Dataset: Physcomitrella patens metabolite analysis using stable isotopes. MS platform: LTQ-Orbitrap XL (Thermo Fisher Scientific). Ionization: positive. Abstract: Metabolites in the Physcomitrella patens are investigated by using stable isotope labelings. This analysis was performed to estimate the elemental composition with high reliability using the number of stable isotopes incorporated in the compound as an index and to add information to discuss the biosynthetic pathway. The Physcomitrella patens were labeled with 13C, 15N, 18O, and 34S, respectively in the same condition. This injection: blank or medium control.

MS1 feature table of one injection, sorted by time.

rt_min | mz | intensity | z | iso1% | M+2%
45.58 | 370.332 | 4.4e3 | - | - | -
45.58 | 176.101 | 3.7e3 | - | - | -
45.62 | 465.289 | 3.9e3 | - | - | -
45.62 | 586.210 | 3.9e3 | - | - | -
45.62 | 481.156 | 3.7e3 | - | - | -
45.66 | 296.258 | 8.0e3 | - | - | -
45.66 | 508.276 | 4.2e3 | - | - | -
45.66 | 674.448 | 4.0e3 | - | - | -
45.66 | 586.343 | 3.4e3 | - | - | -
45.71 | 659.206 | 5.2e3 | - | - | -
45.71 | 566.463 | 4.1e3 | - | - | -
45.71 | 558.437 | 3.9e3 | - | - | -
45.71 | 514.374 | 3.8e3 | - | - | -
45.75 | 512.416 | 1.1e4 | - | - | -
45.75 | 686.323 | 8.4e3 | - | - | -
45.75 | 360.275 | 4.4e3 | - | - | -
45.75 | 492.353 | 4.3e3 | - | - | -
45.75 | 616.406 | 4.1e3 | - | - | -
45.75 | 482.333 | 3.8e3 | - | - | -
45.75 | 298.082 | 3.8e3 | - | - | -
45.75 | 507.336 | 3.4e3 | - | - | -
45.75 | 702.479 | 3.4e3 | - | - | -
45.75 | 724.412 | 3.3e3 | - | - | -
45.79 | 429.405 | 1.9e4 | 1 | 30 | -
45.79 | 658.236 | 9.4e3 | - | - | -
45.79 | 384.347 | 6.3e3 | - | - | -
45.79 | 506.369 | 4.2e3 | - | - | -
45.79 | 777.233 | 3.7e3 | - | - | -
45.84 | 452.337 | 4.1e3 | - | - | -
45.88 | 301.216 | 8.2e3 | - | - | -
45.88 | 716.516 | 6.4e3 | 2 | 104 | -
45.88 | 419.316 | 4.1e3 | - | - | -
45.88 | 558.364 | 3.7e3 | - | - | -
45.92 | 748.402 | 6.6e3 | - | - | -
45.92 | 280.126 | 4.2e3 | - | - | -
45.92 | 558.400 | 4.1e3 | - | - | -
45.92 | 582.385 | 4.0e3 | - | - | -
45.92 | 386.254 | 3.9e3 | - | - | -
45.92 | 293.163 | 3.7e3 | - | - | -
45.92 | 401.165 | 3.6e3 | - | - | -
45.92 | 668.176 | 3.6e3 | - | - | -
45.92 | 656.510 | 3.6e3 | - | - | -
45.92 | 488.285 | 3.5e3 | - | - | -
45.97 | 537.150 | 1.7e4 | - | - | -
45.97 | 468.390 | 1.3e4 | - | - | -
45.97 | 474.379 | 9.8e3 | - | - | -
45.97 | 420.369 | 4.6e3 | - | - | -
45.97 | 610.344 | 4.0e3 | - | - | -
45.97 | 592.457 | 3.6e3 | - | - | -
45.97 | 735.238 | 3.4e3 | - | - | -
46.01 | 458.348 | 7.1e3 | - | - | -
46.01 | 670.401 | 4.7e3 | - | - | -
46.01 | 582.228 | 3.6e3 | - | - | -
46.01 | 732.490 | 3.5e3 | - | - | -
46.06 | 660.432 | 5.5e3 | - | - | -
46.06 | 464.301 | 5.5e3 | - | - | -
46.14 | 504.390 | 3.8e3 | - | - | -
46.19 | 424.363 | 1.4e4 | - | - | -
46.19 | 479.414 | 3.7e3 | - | - | -
46.19 | 504.281 | 3.3e3 | - | - | -
46.23 | 341.316 | 6.5e3 | - | - | -
46.23 | 560.380 | 6.5e3 | - | - | -
46.23 | 478.264 | 5.6e3 | - | - | -
46.23 | 198.125 | 5.4e3 | - | - | -
46.23 | 111.020 | 5.3e3 | - | - | -
46.23 | 650.448 | 4.7e3 | - | - | -
46.23 | 544.348 | 4.6e3 | - | - | -
46.23 | 708.417 | 4.2e3 | - | - | -
46.23 | 661.219 | 4.1e3 | - | - | -
46.23 | 372.311 | 3.7e3 | - | - | -
46.23 | 318.228 | 3.6e3 | - | - | -
46.23 | 370.332 | 3.3e3 | - | - | -
46.27 | 546.364 | 8.4e3 | - | - | -
46.27 | 596.452 | 6.7e3 | - | - | -
46.27 | 422.239 | 6.0e3 | - | - | -
46.27 | 624.359 | 4.9e3 | - | - | -
46.27 | 464.359 | 4.9e3 | - | - | -
46.27 | 742.196 | 4.1e3 | - | - | -
46.27 | 678.443 | 4.0e3 | - | - | -
46.27 | 750.464 | 3.6e3 | - | - | -
46.27 | 458.311 | 3.5e3 | - | - | -
46.27 | 658.525 | 3.3e3 | - | - | -
46.32 | 354.932 | 6.1e3 | - | - | -
46.32 | 661.472 | 3.6e3 | - | - | -
46.36 | 490.265 | 4.0e3 | - | - | -
46.40 | 400.342 | 1.9e4 | 1 | 30 | -
46.40 | 380.337 | 1.4e4 | - | - | -
46.45 | 472.364 | 8.3e3 | - | - | -
46.45 | 523.324 | 5.9e3 | - | - | -
46.45 | 694.502 | 5.1e3 | - | - | -
46.45 | 409.263 | 4.8e3 | - | - | -
46.45 | 550.395 | 4.4e3 | - | - | -
46.45 | 483.300 | 4.1e3 | - | - | -
46.45 | 620.364 | 3.7e3 | - | - | -
46.45 | 714.588 | 3.7e3 | - | - | -
46.45 | 514.374 | 3.2e3 | - | - | -
46.49 | 480.354 | 6.2e3 | - | - | -
46.49 | 330.228 | 4.6e3 | - | - | -
46.49 | 504.426 | 4.5e3 | - | - | -
46.49 | 622.417 | 4.3e3 | - | - | -
46.49 | 706.438 | 4.0e3 | - | - | -
46.49 | 539.147 | 3.6e3 | - | - | -
46.53 | 336.311 | 1.1e4 | - | - | -
46.53 | 550.280 | 1.0e4 | - | - | -
46.53 | 235.169 | 8.4e3 | - | - | -
46.53 | 650.411 | 5.6e3 | - | - | -
46.53 | 660.505 | 5.5e3 | - | - | -
46.53 | 746.505 | 3.6e3 | - | - | -
46.58 | 419.316 | 3.7e3 | - | - | -
46.62 | 428.338 | 1.0e4 | - | - | -
46.62 | 546.328 | 5.1e3 | - | - | -
46.62 | 498.328 | 5.1e3 | - | - | -
46.62 | 668.386 | 4.4e3 | - | - | -
46.62 | 510.328 | 4.3e3 | - | - | -
46.62 | 614.463 | 3.5e3 | - | - | -
46.62 | 495.300 | 3.3e3 | - | - | -
46.62 | 742.619 | 3.2e3 | - | - | -
46.66 | 658.207 | 1.5e4 | - | - | -
46.66 | 562.359 | 1.4e4 | - | - | -
46.66 | 402.322 | 8.7e3 | - | - | -
46.66 | 582.349 | 4.9e3 | - | - | -
46.66 | 371.316 | 4.8e3 | - | - | -
46.66 | 479.305 | 4.7e3 | - | - | -
46.66 | 718.474 | 4.5e3 | - | - | -
46.66 | 267.268 | 4.4e3 | - | - | -
46.66 | 199.181 | 4.2e3 | - | - | -
46.66 | 744.562 | 3.8e3 | - | - | -
46.66 | 592.442 | 3.5e3 | - | - | -
46.66 | 358.259 | 3.4e3 | - | - | -
46.66 | 636.432 | 3.4e3 | - | - | -
46.71 | 198.124 | 5.4e3 | - | - | -
46.75 | 384.311 | 1.1e4 | - | - | -
46.75 | 678.406 | 6.9e3 | - | - | -
46.75 | 646.380 | 5.9e3 | - | - | -
46.75 | 710.433 | 4.4e3 | - | - | -
46.75 | 442.353 | 4.0e3 | - | - | -
46.75 | 580.333 | 3.8e3 | - | - | -
46.75 | 472.400 | 3.7e3 | - | - | -
46.75 | 390.212 | 3.4e3 | - | - | -
46.79 | 507.336 | 3.7e3 | - | - | -
46.84 | 468.332 | 1.8e4 | 1 | 29 | -
46.88 | 548.416 | 6.0e3 | - | - | -
46.88 | 476.358 | 4.2e3 | - | - | -
46.88 | 638.270 | 4.2e3 | - | - | -
46.88 | 550.432 | 3.4e3 | - | - | -
46.93 | 446.348 | 7.0e3 | - | - | -
46.93 | 672.490 | 4.9e3 | - | - | -
46.93 | 658.525 | 4.3e3 | - | - | -
46.97 | 522.437 | 1.1e4 | - | - | -
46.97 | 650.499 | 9.9e3 | 1 | 38 | -
46.97 | 735.238 | 4.5e3 | - | - | -
46.97 | 406.389 | 4.3e3 | - | - | -
47.01 | 508.348 | 6.3e3 | - | - | -
47.01 | 392.301 | 4.1e3 | - | - | -
47.01 | 582.187 | 3.8e3 | - | - | -
47.06 | 422.330 | 6.7e3 | - | - | -
47.06 | 474.270 | 3.8e3 | - | - | -
47.10 | 372.101 | 1.7e4 | - | - | -
47.10 | 303.232 | 1.4e4 | - | - | -
47.10 | 634.380 | 7.3e3 | - | - | -
47.10 | 382.244 | 7.2e3 | - | - | -
47.10 | 487.411 | 6.8e3 | - | - | -
47.10 | 678.443 | 4.7e3 | - | - | -
47.10 | 675.488 | 4.7e3 | - | - | -
47.10 | 403.299 | 4.0e3 | - | - | -
47.10 | 704.458 | 3.3e3 | - | - | -
47.15 | 574.468 | 1.4e4 | 1 | 44 | -
47.15 | 329.287 | 1.2e4 | - | - | -
47.15 | 533.425 | 5.9e3 | - | - | -
47.15 | 236.157 | 4.8e3 | - | - | -
47.15 | 620.364 | 4.8e3 | - | - | -
47.15 | 574.359 | 4.5e3 | - | - | -
47.15 | 661.219 | 4.5e3 | - | - | -
47.15 | 509.219 | 4.3e3 | - | - | -
47.15 | 594.157 | 4.1e3 | - | - | -
47.15 | 732.455 | 4.0e3 | - | - | -
47.15 | 526.432 | 3.9e3 | - | - | -
47.15 | 558.400 | 3.9e3 | - | - | -
47.15 | 730.583 | 3.9e3 | - | - | -
47.15 | 734.469 | 3.3e3 | - | - | -
47.19 | 521.136 | 7.8e3 | - | - | -
47.19 | 932.725 | 7.3e3 | 1 | 60 | -
47.19 | 198.124 | 5.8e3 | - | - | -
47.19 | 494.333 | 4.1e3 | - | - | -
47.19 | 628.479 | 4.1e3 | - | - | -
47.19 | 790.532 | 4.1e3 | - | - | -
47.19 | 263.175 | 3.9e3 | - | - | -
47.19 | 514.374 | 3.3e3 | - | - | -
47.23 | 576.375 | 1.5e4 | - | - | -
47.23 | 388.324 | 6.5e3 | - | - | -
47.23 | 390.111 | 5.1e3 | - | - | -
47.23 | 606.385 | 4.9e3 | - | - | -
47.23 | 507.336 | 4.4e3 | - | - | -
47.23 | 528.390 | 4.4e3 | - | - | -
47.23 | 734.221 | 3.9e3 | - | - | -
47.23 | 372.275 | 3.4e3 | - | - | -
47.32 | 616.406 | 3.2e3 | - | - | -
47.36 | 343.332 | 1.2e4 | - | - | -
47.36 | 492.390 | 6.7e3 | - | - | -
47.45 | 401.217 | 3.5e3 | - | - | -
47.49 | 611.169 | 1.1e4 | - | - | -
47.49 | 520.138 | 1.1e4 | - | - | -
47.49 | 484.327 | 8.4e3 | - | - | -
47.49 | 372.347 | 7.4e3 | - | - | -
47.49 | 522.291 | 4.9e3 | - | - | -
47.49 | 402.285 | 4.8e3 | - | - | -
47.49 | 210.131 | 4.8e3 | - | - | -
47.49 | 500.322 | 4.7e3 | - | - | -
47.49 | 452.337 | 4.6e3 | - | - | -
47.49 | 539.146 | 4.5e3 | - | - | -
47.49 | 362.254 | 4.2e3 | - | - | -
47.49 | 700.536 | 4.2e3 | - | - | -
47.53 | 490.374 | 7.1e3 | - | - | -
47.53 | 408.329 | 5.7e3 | - | - | -
47.58 | 434.239 | 4.9e3 | - | - | -
47.58 | 516.317 | 4.6e3 | - | - | -
47.62 | 904.694 | 1.1e4 | 1 | 49 | -
47.62 | 586.432 | 8.5e3 | - | - | -
47.62 | 608.437 | 6.1e3 | - | - | -
47.62 | 602.390 | 5.1e3 | - | - | -
47.62 | 562.323 | 4.4e3 | - | - | -
47.62 | 576.447 | 4.3e3 | - | - | -
47.66 | 373.098 | 1.1e4 | - | - | -
47.66 | 586.200 | 1.1e4 | - | - | -
47.66 | 468.441 | 9.2e3 | - | - | -
47.66 | 496.291 | 6.9e3 | - | - | -
47.66 | 624.359 | 6.4e3 | - | - | -
47.66 | 650.375 | 6.4e3 | - | - | -
47.66 | 436.270 | 6.0e3 | - | - | -
47.66 | 742.583 | 5.8e3 | - | - | -
47.66 | 746.506 | 5.3e3 | - | - | -
47.66 | 386.327 | 5.2e3 | - | - | -
47.66 | 504.390 | 5.1e3 | - | - | -
47.66 | 462.334 | 4.8e3 | - | - | -
47.66 | 622.380 | 4.7e3 | - | - | -
47.66 | 444.332 | 4.6e3 | - | - | -
47.66 | 523.331 | 4.1e3 | - | - | -
47.66 | 188.627 | 3.7e3 | - | - | -
47.71 | 606.385 | 5.2e3 | - | - | -
47.75 | 747.545 | 4.5e3 | - | - | -
47.75 | 1174.359 | 4.0e3 | - | - | -
47.75 | 584.328 | 3.7e3 | - | - | -
47.79 | 383.400 | 6.9e3 | - | - | -
47.79 | 542.478 | 4.9e3 | - | - | -
47.79 | 348.202 | 4.6e3 | - | - | -
47.79 | 650.448 | 3.8e3 | - | - | -
47.83 | 670.401 | 5.0e3 | - | - | -
47.83 | 735.238 | 4.7e3 | - | - | -
47.83 | 528.390 | 3.8e3 | - | - | -
47.88 | 388.342 | 6.4e3 | - | - | -
47.88 | 804.547 | 6.3e3 | - | - | -
47.88 | 600.411 | 5.6e3 | - | - | -
47.88 | 412.342 | 5.0e3 | - | - | -
47.92 | 459.416 | 6.8e3 | - | - | -
47.92 | 414.358 | 5.9e3 | - | - | -
47.92 | 544.348 | 4.4e3 | - | - | -
47.92 | 662.448 | 4.2e3 | - | - | -
47.92 | 479.305 | 3.5e3 | - | - | -
47.96 | 298.274 | 7.6e3 | - | - | -
47.96 | 444.369 | 7.4e3 | - | - | -
47.96 | 338.348 | 6.3e3 | - | - | -
47.96 | 338.335 | 5.6e3 | - | - | -
47.96 | 656.206 | 5.4e3 | - | - | -
47.96 | 546.328 | 4.5e3 | - | - | -
47.96 | 716.495 | 4.0e3 | - | - | -
47.96 | 374.217 | 3.8e3 | - | - | -
48.00 | 664.391 | 1.2e4 | - | - | -
48.00 | 432.332 | 1.2e4 | - | - | -
48.00 | 504.353 | 1.1e4 | - | - | -
48.00 | 340.349 | 9.0e3 | - | - | -
48.00 | 478.338 | 7.5e3 | - | - | -
48.00 | 198.125 | 6.1e3 | - | - | -
48.00 | 500.322 | 5.5e3 | - | - | -
48.00 | 742.619 | 5.2e3 | - | - | -
48.00 | 668.386 | 4.5e3 | - | - | -
48.00 | 610.344 | 4.3e3 | - | - | -
48.00 | 615.327 | 4.0e3 | - | - | -
48.00 | 818.563 | 3.8e3 | - | - | -
48.00 | 574.359 | 3.8e3 | - | - | -
48.05 | 555.175 | 1.4e4 | - | - | -
48.05 | 550.395 | 6.2e3 | - | - | -
48.09 | 605.419 | 8.6e3 | - | - | -
48.09 | 545.419 | 7.4e3 | - | - | -
48.09 | 592.457 | 6.9e3 | - | - | -
48.09 | 446.348 | 5.0e3 | - | - | -
48.09 | 626.572 | 4.4e3 | - | - | -
48.09 | 482.312 | 4.3e3 | - | - | -
48.09 | 565.232 | 4.3e3 | - | - | -
48.13 | 408.329 | 5.2e3 | - | - | -
48.13 | 562.323 | 4.4e3 | - | - | -
48.17 | 468.281 | 7.0e3 | - | - | -
48.17 | 666.406 | 6.2e3 | - | - | -
48.17 | 452.337 | 6.0e3 | - | - | -
48.17 | 792.510 | 5.9e3 | - | - | -
48.17 | 678.443 | 5.6e3 | - | - | -
48.17 | 742.196 | 4.8e3 | - | - | -
48.17 | 832.579 | 4.7e3 | - | - | -
48.17 | 617.446 | 4.6e3 | - | - | -
48.17 | 550.629 | 4.6e3 | - | - | -
48.17 | 614.499 | 4.3e3 | - | - | -
48.22 | 478.411 | 1.8e4 | 1 | 28 | -
48.22 | 584.215 | 1.1e4 | - | - | -
48.22 | 384.266 | 8.8e3 | - | - | -
48.22 | 460.327 | 6.0e3 | - | - | -
48.22 | 675.488 | 6.0e3 | - | - | -
48.22 | 720.490 | 5.3e3 | - | - | -
48.22 | 482.251 | 5.2e3 | - | - | -
48.22 | 730.510 | 4.8e3 | - | - | -
48.22 | 602.390 | 4.2e3 | - | - | -
48.26 | 298.274 | 1.3e4 | - | - | -
48.26 | 516.390 | 1.1e4 | - | - | -
48.26 | 517.393 | 9.9e3 | - | - | -
48.26 | 522.364 | 6.2e3 | - | - | -
48.26 | 566.318 | 5.4e3 | - | - | -
48.26 | 656.510 | 4.3e3 | - | - | -
48.26 | 430.353 | 4.3e3 | - | - | -
48.30 | 530.369 | 6.2e3 | - | - | -
48.30 | 428.374 | 4.7e3 | - | - | -
48.30 | 716.605 | 4.5e3 | - | - | -
48.30 | 478.279 | 3.6e3 | - | - | -
48.35 | 445.400 | 6.5e3 | - | - | -
48.35 | 538.149 | 5.9e3 | - | - | -
48.35 | 650.448 | 5.2e3 | - | - | -
48.35 | 504.390 | 4.6e3 | - | - | -
48.39 | 674.484 | 1.6e4 | - | - | -
48.39 | 590.390 | 1.5e4 | - | - | -
48.39 | 443.374 | 9.9e3 | - | - | -
48.39 | 641.572 | 7.3e3 | - | - | -
48.39 | 470.384 | 7.3e3 | - | - | -
48.39 | 488.359 | 7.1e3 | - | - | -
48.39 | 198.128 | 6.6e3 | - | - | -
48.39 | 576.411 | 6.3e3 | - | - | -
48.39 | 670.401 | 6.1e3 | - | - | -
48.39 | 466.265 | 5.7e3 | - | - | -
48.39 | 492.463 | 5.4e3 | - | - | -
48.39 | 638.270 | 5.2e3 | - | - | -
48.39 | 730.583 | 5.2e3 | - | - | -
48.39 | 650.499 | 4.9e3 | - | - | -
48.39 | 514.374 | 4.8e3 | - | - | -
48.43 | 279.159 | 1.8e4 | - | - | -
48.43 | 662.484 | 8.5e3 | - | - | -
48.43 | 464.359 | 6.5e3 | - | - | -
48.43 | 735.545 | 6.1e3 | - | - | -
48.43 | 613.330 | 5.3e3 | - | - | -
48.43 | 476.358 | 5.1e3 | - | - | -
48.43 | 482.200 | 5.0e3 | - | - | -
48.43 | 528.390 | 4.5e3 | - | - | -
48.47 | 149.023 | 1.2e4 | - | - | -
48.47 | 370.332 | 6.2e3 | - | - | -
48.56 | 450.394 | 1.3e4 | - | - | -
48.60 | 517.429 | 6.1e3 | - | - | -
48.60 | 600.520 | 5.9e3 | - | - | -
48.60 | 674.448 | 5.4e3 | - | - | -
48.60 | 574.359 | 5.3e3 | - | - | -
48.60 | 462.334 | 4.3e3 | - | - | -
48.65 | 471.424 | 1.5e4 | - | - | -
48.65 | 426.238 | 1.2e4 | - | - | -
48.65 | 590.354 | 7.3e3 | - | - | -
48.65 | 804.547 | 5.2e3 | - | - | -
48.65 | 661.219 | 5.0e3 | - | - | -
48.65 | 565.232 | 4.9e3 | - | - | -
48.65 | 654.599 | 4.7e3 | - | - | -
48.65 | 155.122 | 4.5e3 | - | - | -
48.65 | 562.322 | 4.0e3 | - | - | -
48.69 | 560.387 | 1.5e4 | 1 | 48 | -
48.69 | 532.295 | 1.1e4 | - | - | -
48.69 | 714.515 | 7.6e3 | - | - | -
48.69 | 347.150 | 7.0e3 | - | - | -
48.69 | 508.276 | 5.6e3 | - | - | -
48.69 | 384.278 | 5.6e3 | - | - | -
48.73 | 414.358 | 1.3e4 | - | - | -
48.73 | 452.301 | 1.2e4 | - | - | -
48.73 | 632.401 | 4.7e3 | - | - | -
48.77 | 734.542 | 1.4e4 | - | - | -
48.77 | 467.414 | 4.8e3 | - | - | -
48.82 | 762.537 | 4.8e3 | - | - | -
48.82 | 263.176 | 4.5e3 | - | - | -
48.86 | 670.468 | 1.2e4 | 1 | 42 | -
48.86 | 509.219 | 6.8e3 | - | - | -
48.86 | 517.485 | 6.4e3 | - | - | -
48.86 | 575.435 | 5.9e3 | - | - | -
48.86 | 465.289 | 5.7e3 | - | - | -
48.86 | 630.370 | 5.3e3 | - | - | -
48.86 | 422.239 | 5.3e3 | - | - | -
48.86 | 460.364 | 5.2e3 | - | - | -
48.86 | 582.385 | 5.2e3 | - | - | -
48.86 | 684.578 | 5.0e3 | - | - | -
48.90 | 430.339 | 9.1e3 | - | - | -
48.90 | 464.322 | 7.9e3 | - | - | -
48.90 | 605.410 | 6.8e3 | - | - | -
48.90 | 720.490 | 5.1e3 | - | - | -
48.90 | 460.327 | 4.9e3 | - | - | -
48.95 | 548.307 | 5.9e3 | - | - | -
48.95 | 642.630 | 5.8e3 | - | - | -
48.95 | 656.205 | 5.8e3 | - | - | -
48.95 | 480.354 | 5.5e3 | - | - | -
48.95 | 1031.317 | 4.5e3 | - | - | -
48.95 | 632.510 | 4.4e3 | - | - | -
48.99 | 834.558 | 1.8e4 | 1 | 53 | -
48.99 | 461.384 | 1.7e4 | - | - | -
